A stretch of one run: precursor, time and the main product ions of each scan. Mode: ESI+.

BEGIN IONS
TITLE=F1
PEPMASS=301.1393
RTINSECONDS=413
142.073 411
143.078 470
172.110 999
181.060 441
191.143 401
205.039 431
221.017 401
224.144 441
242.191 411
255.713 411
END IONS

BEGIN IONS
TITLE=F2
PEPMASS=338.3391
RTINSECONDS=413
118.059 895
148.954 708
153.068 728
159.025 874
215.168 999
238.150 853
240.086 666
254.190 708
301.167 895
303.087 645
END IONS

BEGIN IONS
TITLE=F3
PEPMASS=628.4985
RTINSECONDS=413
129.068 881
133.086 979
243.140 999
256.104 959
284.318 979
319.966 842
324.016 783
353.230 822
414.309 881
481.505 783
END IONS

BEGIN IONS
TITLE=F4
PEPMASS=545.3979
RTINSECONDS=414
160.124 47
166.986 55
313.808 49
322.996 48
349.182 59
350.165 56
357.150 49
505.327 55
543.493 49
545.400 999
END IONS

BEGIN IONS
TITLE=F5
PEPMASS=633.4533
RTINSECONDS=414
117.093 273
174.016 296
302.152 223
392.843 268
399.347 212
412.246 318
468.130 257
568.445 218
630.436 262
633.453 999
END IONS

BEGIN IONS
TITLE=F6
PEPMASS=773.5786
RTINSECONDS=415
158.050 312
189.058 397
203.142 340
219.173 999
278.176 326
319.162 361
491.780 383
538.470 383
771.154 397
773.588 794
END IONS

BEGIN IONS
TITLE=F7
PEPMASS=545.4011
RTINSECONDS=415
107.961 23
247.940 26
269.870 23
288.985 21
322.195 23
349.173 25
349.200 29
417.915 23
511.006 22
545.400 999
END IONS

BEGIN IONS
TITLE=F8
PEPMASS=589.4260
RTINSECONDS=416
107.963 89
218.247 91
268.270 93
368.348 110
478.854 102
491.370 106
521.334 132
549.407 106
549.439 91
589.428 999
END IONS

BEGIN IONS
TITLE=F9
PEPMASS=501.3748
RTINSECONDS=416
101.059 65
142.019 93
223.876 69
305.163 72
326.238 65
361.209 65
468.414 71
481.458 78
497.442 71
501.374 999
END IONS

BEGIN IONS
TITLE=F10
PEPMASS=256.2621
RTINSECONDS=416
97.099 384
105.070 307
120.077 330
140.953 346
144.140 369
149.124 338
156.889 338
186.187 415
230.095 392
256.262 999
END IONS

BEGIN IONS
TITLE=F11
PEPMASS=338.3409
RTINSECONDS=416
93.078 847
95.080 739
107.083 977
109.097 890
145.090 912
153.132 999
198.172 739
239.141 760
253.129 803
283.245 739
END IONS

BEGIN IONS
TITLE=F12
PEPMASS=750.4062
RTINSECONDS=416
229.103 226
244.075 253
333.076 235
439.091 230
693.337 299
709.379 999
710.384 953
710.427 230
711.360 249
712.378 272
END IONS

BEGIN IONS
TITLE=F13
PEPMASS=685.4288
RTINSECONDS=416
101.966 201
115.081 228
340.090 195
353.275 299
427.347 228
486.660 271
492.783 293
629.042 201
683.456 261
685.433 999
END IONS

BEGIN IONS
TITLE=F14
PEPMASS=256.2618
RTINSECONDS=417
97.101 430
129.064 310
162.087 335
171.112 303
179.099 316
185.124 297
192.116 310
215.176 329
227.092 291
256.263 999
END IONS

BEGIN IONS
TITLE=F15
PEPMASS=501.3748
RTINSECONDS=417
119.089 37
155.069 28
198.146 28
234.223 29
278.219 27
293.039 29
305.155 37
352.340 30
371.238 27
501.376 999
END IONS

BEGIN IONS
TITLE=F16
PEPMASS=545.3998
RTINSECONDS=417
148.064 76
177.110 82
272.909 81
300.773 73
305.155 82
349.177 133
429.340 70
437.757 76
495.202 71
545.401 999
END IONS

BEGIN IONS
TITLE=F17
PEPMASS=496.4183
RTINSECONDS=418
133.079 814
171.030 999
184.884 906
191.121 888
271.137 832
283.268 814
331.210 851
351.030 906
407.237 795
494.343 832
END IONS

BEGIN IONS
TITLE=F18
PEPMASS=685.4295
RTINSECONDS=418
82.033 270
169.029 335
232.107 315
390.849 263
468.035 342
514.751 342
526.135 283
540.994 289
683.426 598
685.433 999
END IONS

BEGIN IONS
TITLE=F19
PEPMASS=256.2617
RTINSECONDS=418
130.945 311
136.818 353
170.089 542
171.101 609
172.110 347
184.109 341
185.116 372
198.126 360
240.102 378
256.262 999
END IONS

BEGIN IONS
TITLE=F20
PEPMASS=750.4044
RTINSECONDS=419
243.152 274
431.264 335
463.272 280
498.200 286
693.343 767
696.360 414
709.372 591
710.377 999
711.369 847
712.371 938
END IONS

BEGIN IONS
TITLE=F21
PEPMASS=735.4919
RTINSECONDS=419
108.085 950
167.148 770
207.096 819
219.086 852
356.811 802
368.340 999
376.263 819
384.024 786
423.245 852
733.513 868
END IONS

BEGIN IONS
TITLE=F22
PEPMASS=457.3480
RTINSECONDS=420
161.131 40
170.924 55
195.102 43
227.921 45
261.149 48
274.260 58
287.148 48
313.209 42
326.292 42
457.347 999
END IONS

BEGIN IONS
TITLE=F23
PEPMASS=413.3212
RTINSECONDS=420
75.006 71
201.159 71
243.159 80
250.151 76
276.893 85
295.201 77
304.183 76
348.035 80
369.373 85
413.322 999
END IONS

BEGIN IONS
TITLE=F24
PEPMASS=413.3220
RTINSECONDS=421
93.066 85
97.103 107
121.099 78
164.141 86
170.152 81
186.081 93
193.169 107
360.336 76
375.287 85
413.321 999
END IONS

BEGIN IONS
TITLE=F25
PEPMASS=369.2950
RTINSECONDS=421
117.065 201
123.082 243
126.983 206
149.133 201
174.079 222
217.090 252
233.203 227
352.385 201
365.028 214
369.299 999
END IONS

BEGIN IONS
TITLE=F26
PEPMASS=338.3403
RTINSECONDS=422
125.095 599
128.105 726
134.073 963
170.149 618
191.177 690
196.980 745
197.967 654
251.150 599
284.140 999
311.222 763
END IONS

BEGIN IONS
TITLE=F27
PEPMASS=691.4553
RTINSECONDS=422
165.058 241
284.906 264
296.275 264
313.057 235
356.192 235
416.248 300
590.228 253
654.398 241
688.461 223
691.457 999
END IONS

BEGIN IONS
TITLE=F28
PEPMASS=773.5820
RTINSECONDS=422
105.070 245
111.041 205
119.007 303
167.069 205
203.145 214
219.092 268
219.174 928
220.176 419
346.214 245
773.587 999
END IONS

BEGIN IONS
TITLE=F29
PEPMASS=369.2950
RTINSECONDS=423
119.087 328
133.100 262
147.116 251
200.008 235
202.114 300
234.037 240
250.113 268
312.311 279
313.173 251
369.292 999
END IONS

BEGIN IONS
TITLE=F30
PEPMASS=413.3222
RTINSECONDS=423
109.101 212
112.037 266
135.117 231
184.891 236
214.106 217
233.000 221
279.855 226
303.142 246
366.402 241
413.320 999
END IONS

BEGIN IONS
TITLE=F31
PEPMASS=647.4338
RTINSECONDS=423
119.082 129
121.102 145
202.088 132
210.094 140
435.761 143
510.259 127
563.430 175
641.760 143
645.469 127
647.435 999
END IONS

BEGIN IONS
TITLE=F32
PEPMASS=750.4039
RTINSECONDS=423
131.979 222
159.138 200
310.088 192
592.381 196
693.329 253
695.351 230
709.374 999
710.385 419
711.374 626
712.383 373
END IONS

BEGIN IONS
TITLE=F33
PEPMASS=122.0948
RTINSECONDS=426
64.273 495
76.671 49
106.065 475
107.072 999
END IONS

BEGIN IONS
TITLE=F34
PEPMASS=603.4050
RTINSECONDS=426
129.051 211
259.121 211
303.171 251
410.196 281
420.777 216
428.929 216
466.328 261
511.673 226
561.458 236
603.405 999
END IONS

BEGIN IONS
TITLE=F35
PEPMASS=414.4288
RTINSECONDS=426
105.070 947
110.099 982
158.096 913
184.872 723
284.211 723
324.325 689
366.407 723
382.720 775
384.259 723
412.307 999
END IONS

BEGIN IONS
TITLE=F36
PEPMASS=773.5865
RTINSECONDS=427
219.173 999
224.911 218
285.107 192
391.212 214
404.107 214
415.254 240
553.375 528
707.406 244
742.984 214
773.589 999
END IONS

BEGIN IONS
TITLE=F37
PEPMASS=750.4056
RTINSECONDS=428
273.117 166
293.169 160
473.988 204
653.309 213
690.510 197
693.345 307
709.379 999
710.380 460
711.380 545
712.377 238
END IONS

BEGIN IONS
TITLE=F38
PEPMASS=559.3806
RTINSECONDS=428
145.907 232
149.027 247
170.092 263
191.053 258
201.167 232
213.129 263
246.995 252
331.240 288
556.690 242
559.378 999
END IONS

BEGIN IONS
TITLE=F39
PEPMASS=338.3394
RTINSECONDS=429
107.082 952
176.935 890
178.179 999
185.037 796
189.069 562
199.947 624
203.040 640
212.134 578
243.094 734
290.201 578
END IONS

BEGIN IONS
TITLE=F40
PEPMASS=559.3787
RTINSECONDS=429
108.095 130
150.093 136
202.125 148
271.124 178
319.172 148
376.202 133
376.314 151
446.404 139
557.486 184
559.381 999
END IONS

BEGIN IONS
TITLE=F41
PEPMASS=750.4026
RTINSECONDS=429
283.027 155
487.183 155
693.333 224
693.562 153
694.354 161
695.346 194
709.377 885
710.381 389
711.383 999
712.388 419
END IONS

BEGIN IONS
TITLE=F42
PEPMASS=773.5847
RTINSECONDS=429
131.118 297
158.973 286
219.172 999
220.178 410
241.112 286
256.028 297
313.173 459
554.393 454
628.928 270
773.583 853
END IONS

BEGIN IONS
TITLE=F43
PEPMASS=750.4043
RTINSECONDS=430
314.164 142
376.325 148
654.296 179
693.350 167
694.345 212
695.353 162
709.377 999
710.383 251
711.378 371
715.492 159
END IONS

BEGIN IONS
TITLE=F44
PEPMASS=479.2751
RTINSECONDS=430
95.088 220
147.116 202
162.907 220
184.007 197
189.079 197
202.958 202
275.041 197
396.041 234
407.170 225
479.274 999
END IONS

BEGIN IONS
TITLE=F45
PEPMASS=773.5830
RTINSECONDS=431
117.084 212
184.888 224
219.173 999
236.170 203
250.142 207
313.167 203
355.430 212
470.204 207
597.873 237
773.592 449
END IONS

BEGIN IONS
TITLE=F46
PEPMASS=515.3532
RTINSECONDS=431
135.121 203
184.886 175
207.911 187
217.117 187
261.148 199
347.248 167
408.705 179
479.329 163
499.459 187
515.350 999
END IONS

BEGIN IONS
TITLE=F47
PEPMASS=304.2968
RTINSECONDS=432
91.049 362
148.074 336
160.954 293
190.086 353
195.221 310
198.222 293
204.159 448
212.236 999
213.233 327
261.162 310
END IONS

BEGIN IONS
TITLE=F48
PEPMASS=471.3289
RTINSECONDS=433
137.130 184
142.936 208
211.137 220
216.100 180
307.106 232
347.251 168
427.494 212
444.781 188
469.319 172
471.325 999
END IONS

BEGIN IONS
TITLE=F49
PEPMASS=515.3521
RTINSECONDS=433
113.089 453
137.058 361
178.165 403
233.221 369
276.138 395
286.190 395
367.287 369
480.213 378
494.485 462
515.350 999
END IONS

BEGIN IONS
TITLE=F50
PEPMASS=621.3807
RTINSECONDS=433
148.107 420
184.074 440
247.238 440
283.111 520
293.073 559
302.131 450
313.182 999
358.143 479
511.267 660
619.413 859
END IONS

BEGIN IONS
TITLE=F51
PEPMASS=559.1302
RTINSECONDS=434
82.089 398
226.951 304
250.138 317
252.948 324
287.002 317
299.115 317
515.326 331
521.375 331
557.307 338
559.125 999
END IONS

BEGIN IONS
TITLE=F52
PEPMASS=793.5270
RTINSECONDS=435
170.100 717
234.134 586
263.102 554
284.811 565
289.073 532
504.212 510
553.401 912
720.034 532
737.783 510
793.527 999
END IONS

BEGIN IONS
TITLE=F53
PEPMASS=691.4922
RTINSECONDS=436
139.074 160
158.105 172
171.057 145
263.196 148
313.173 307
422.346 154
503.895 154
553.392 215
642.911 191
691.487 999
END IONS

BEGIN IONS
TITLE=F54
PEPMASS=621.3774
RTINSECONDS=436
149.127 627
263.073 627
263.183 653
282.070 551
313.184 999
403.203 576
553.386 730
577.440 589
581.426 666
619.162 717
END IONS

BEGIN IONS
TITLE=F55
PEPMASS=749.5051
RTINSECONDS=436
268.906 160
441.300 145
693.333 205
694.355 165
696.343 155
709.377 999
710.374 418
711.373 500
712.388 215
749.497 705
END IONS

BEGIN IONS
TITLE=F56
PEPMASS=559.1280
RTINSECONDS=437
157.111 239
176.141 319
209.040 281
227.023 244
282.077 305
315.172 225
413.022 258
518.352 239
557.467 249
559.130 999
END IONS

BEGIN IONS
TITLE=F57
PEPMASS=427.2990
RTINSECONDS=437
88.950 421
132.077 333
254.200 377
280.185 342
325.285 359
330.678 350
332.044 482
409.216 359
412.294 350
427.301 999
END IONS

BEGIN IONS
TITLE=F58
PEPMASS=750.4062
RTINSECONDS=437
244.865 240
481.400 236
557.380 270
693.350 544
694.358 279
695.345 424
709.378 999
710.378 437
711.371 870
712.375 407
END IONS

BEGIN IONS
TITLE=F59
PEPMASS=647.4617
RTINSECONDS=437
63.892 240
117.090 211
121.993 203
144.082 240
254.171 207
298.083 227
347.118 264
518.579 199
645.427 191
647.470 999
END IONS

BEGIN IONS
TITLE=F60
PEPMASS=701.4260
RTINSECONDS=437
128.863 791
133.084 694
173.074 555
184.883 999
328.308 652
512.162 583
567.258 638
670.462 777
677.474 638
682.405 861
END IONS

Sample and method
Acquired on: maXis
Dose: 10 µM
Extract: methanol
Run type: standard
Project: NIH Pharmacologically Active Library
Repository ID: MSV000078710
